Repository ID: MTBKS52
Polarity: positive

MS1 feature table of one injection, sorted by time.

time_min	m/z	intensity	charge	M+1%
6.25	643.167	1.8e1	-	-
6.25	102.013	1.6e1	-	-
6.25	159.960	1.3e1	-	-
6.26	171.990	1.3e1	-	-
6.29	157.999	3.3e1	-	-
6.29	331.083	2.3e1	-	-
6.30	689.195	6.7e1	1	44
6.32	481.308	6.7e1	-	-
6.32	161.134	3.5e1	-	-
6.32	209.155	2.4e1	-	-
6.33	415.165	1.5e1	-	-
6.33	100.509	1.3e1	-	-
6.34	112.956	1.3e1	-	-
6.34	114.967	1.2e1	-	-
6.35	130.966	6.4e1	-	-
6.36	669.167	3.9e1	-	-
6.36	457.106	3.3e1	-	-
6.36	130.009	1.7e1	-	-
6.36	612.159	1.6e1	-	-
6.36	115.960	1.5e1	-	-
6.37	475.115	2.1e1	-	-
6.38	141.958	3.8e1	-	-
6.40	102.010	1.2e1	-	-
6.41	810.263	6.3e1	-	-
6.41	875.188	1.9e1	-	-
6.41	1539.425	1.8e1	-	-
6.41	821.198	1.6e1	-	-
6.41	479.144	1.3e1	-	-
6.42	556.145	6.7e1	-	-
6.42	802.211	6.6e1	-	-
6.42	547.287	4.8e1	-	-
6.42	817.179	4.7e1	-	-
6.42	418.080	2.0e1	-	-
6.42	879.181	1.5e1	-	-
6.43	112.018	2.0e1	-	-
6.43	182.983	1.2e1	-	-
6.44	110.017	2.1e1	-	-
6.44	130.004	1.4e1	-	-
6.45	149.129	1.4e1	-	-
6.46	141.961	4.1e1	-	-
6.46	195.133	3.7e1	-	-
6.46	749.239	1.7e1	-	-
6.46	177.126	1.2e1	-	-
6.48	729.193	7.1e1	-	-
6.48	166.084	3.1e1	-	-
6.48	102.016	1.4e1	-	-
6.49	419.092	6.4e1	-	-
6.49	154.994	1.7e1	-	-
6.49	115.964	1.5e1	-	-
6.50	182.988	1.2e1	-	-
6.51	159.963	1.2e1	-	-
6.53	141.959	5.0e1	-	-
6.53	111.983	2.3e1	-	-
6.53	139.986	1.6e1	-	-
6.55	779.220	1.6e1	-	-
6.55	130.008	1.5e1	-	-
6.55	699.174	1.4e1	-	-
6.56	133.100	1.5e1	-	-
6.58	115.964	1.8e1	-	-
6.58	100.507	1.5e1	-	-
6.59	154.992	2.1e1	-	-
6.60	169.980	1.7e1	-	-
6.61	729.364	1.8e1	-	-
6.62	803.272	1.5e1	-	-
6.63	549.296	6.5e1	-	-
6.63	567.302	2.8e1	-	-
6.63	801.273	1.5e1	-	-
6.63	159.967	1.2e1	-	-
6.63	114.971	1.2e1	-	-
6.66	112.959	1.7e1	-	-
6.66	1462.157	1.5e1	-	-
6.67	115.968	1.6e1	-	-
6.67	169.972	1.5e1	-	-
6.70	100.506	1.8e1	-	-
6.71	171.989	1.5e1	-	-
6.73	111.985	2.1e1	-	-
6.73	130.005	1.8e1	-	-
6.75	169.975	1.5e1	-	-
6.76	128.949	5.7e1	-	-
6.77	112.957	1.5e1	-	-
6.80	130.012	1.5e1	-	-
6.81	113.964	6.2e1	-	-
6.82	112.015	3.8e1	-	-
6.85	159.965	1.6e1	-	-
6.85	171.993	1.4e1	-	-
6.87	110.017	2.4e1	-	-
6.87	110.013	2.7e1	-	-
6.92	145.927	1.4e1	-	-
6.94	111.983	2.2e1	-	-
6.94	102.009	1.3e1	-	-
6.96	141.960	5.3e1	-	-
6.97	285.164	3.1e1	-	-
6.98	186.958	4.1e1	-	-
6.98	186.954	4.0e1	-	-
7.00	599.305	7.0e1	-	-
7.00	158.003	3.6e1	-	-
7.01	557.158	4.7e1	-	-
7.02	141.956	4.1e1	-	-
7.02	110.019	2.0e1	-	-
7.02	616.277	2.0e1	-	-
7.03	631.133	1.5e1	-	-
7.05	100.505	1.8e1	-	-
7.05	102.013	1.8e1	-	-
7.09	128.951	6.3e1	-	-
7.09	115.964	2.2e1	-	-
7.09	130.007	1.8e1	-	-
7.11	645.276	3.4e1	-	-
7.12	467.269	1.6e1	-	-
7.16	360.272	7.0e1	1	24
7.16	295.218	3.6e1	-	-
7.16	719.362	3.3e1	-	-
7.16	301.069	3.2e1	-	-
7.16	718.365	2.2e1	-	-
7.16	121.102	1.5e1	-	-
7.16	109.102	1.2e1	-	-
7.16	117.070	1.2e1	-	-
7.17	196.142	6.7e1	1	17
7.17	1091.501	5.3e1	-	-
7.17	135.114	5.1e1	-	-
7.17	1094.509	4.8e1	-	-
7.17	133.099	4.6e1	-	-
7.17	695.385	4.5e1	-	-
7.17	1038.573	3.8e1	-	-
7.17	171.106	3.1e1	-	-
7.17	107.085	2.5e1	-	-
7.17	265.217	2.4e1	-	-
7.17	368.195	1.8e1	-	-
7.18	307.085	5.9e1	-	-
7.18	709.372	5.5e1	-	-
7.18	594.273	5.0e1	-	-
7.18	267.069	4.9e1	-	-
7.18	424.156	2.5e1	-	-
7.18	151.114	1.9e1	-	-
7.18	425.164	1.3e1	-	-
7.19	692.354	3.9e1	-	-
7.19	347.248	1.4e1	-	-
7.22	497.137	6.7e1	-	-
7.22	141.959	5.4e1	-	-
7.22	557.155	5.2e1	-	-
7.23	186.958	4.4e1	-	-
7.23	315.236	1.5e1	-	-
7.23	130.004	1.4e1	-	-
7.24	297.222	3.7e1	-	-
7.25	661.281	4.3e1	-	-
7.25	498.143	1.8e1	-	-
7.25	115.966	1.6e1	-	-
7.27	110.016	2.7e1	-	-
7.27	171.991	1.6e1	-	-
7.28	158.003	3.7e1	-	-
7.28	111.981	2.2e1	-	-
7.28	130.013	1.2e1	-	-
7.30	112.958	2.0e1	-	-
7.31	331.083	2.4e1	1	25
7.32	102.010	1.4e1	-	-
7.33	115.964	1.9e1	-	-
7.35	113.964	6.6e1	-	-
7.36	110.021	2.2e1	-	-
7.37	130.007	1.8e1	-	-
7.37	145.929	1.7e1	-	-
7.37	490.139	1.2e1	-	-
7.38	449.258	1.5e1	-	-
7.42	401.171	1.2e1	-	-
7.42	432.109	1.4e1	-	-
7.43	112.954	1.4e1	-	-
7.44	158.001	3.6e1	-	-
7.44	110.016	2.2e1	-	-
7.44	449.255	1.6e1	-	-
7.44	111.520	1.2e1	-	-
7.47	111.984	2.0e1	-	-
7.48	184.978	2.0e1	-	-
7.48	269.172	1.4e1	-	-
7.48	186.956	5.1e1	-	-
7.48	467.279	1.7e1	-	-
7.48	100.508	1.6e1	-	-
7.49	169.974	1.4e1	-	-
7.50	128.952	5.3e1	-	-
7.52	115.964	1.7e1	-	-
7.53	238.062	4.1e1	-	-
7.53	141.959	4.9e1	-	-
7.53	211.134	2.6e1	-	-
7.54	323.080	4.9e1	-	-
7.55	147.116	7.0e1	-	-
7.55	285.058	3.2e1	-	-
7.55	166.131	2.1e1	-	-
7.55	123.116	2.1e1	-	-
7.56	613.292	6.1e1	-	-
7.56	115.968	2.0e1	-	-
7.57	154.991	2.1e1	-	-
7.58	721.406	4.3e1	-	-
7.58	426.164	3.4e1	1	35
7.59	369.200	6.5e1	-	-
7.59	267.066	5.6e1	-	-
7.59	1100.538	4.3e1	-	-
7.59	259.202	3.5e1	-	-
7.59	596.297	3.3e1	-	-
7.59	1102.557	2.5e1	-	-
7.59	107.087	1.8e1	-	-
7.59	131.084	1.3e1	-	-
7.60	348.272	6.9e1	-	-
7.60	713.389	5.7e1	-	-
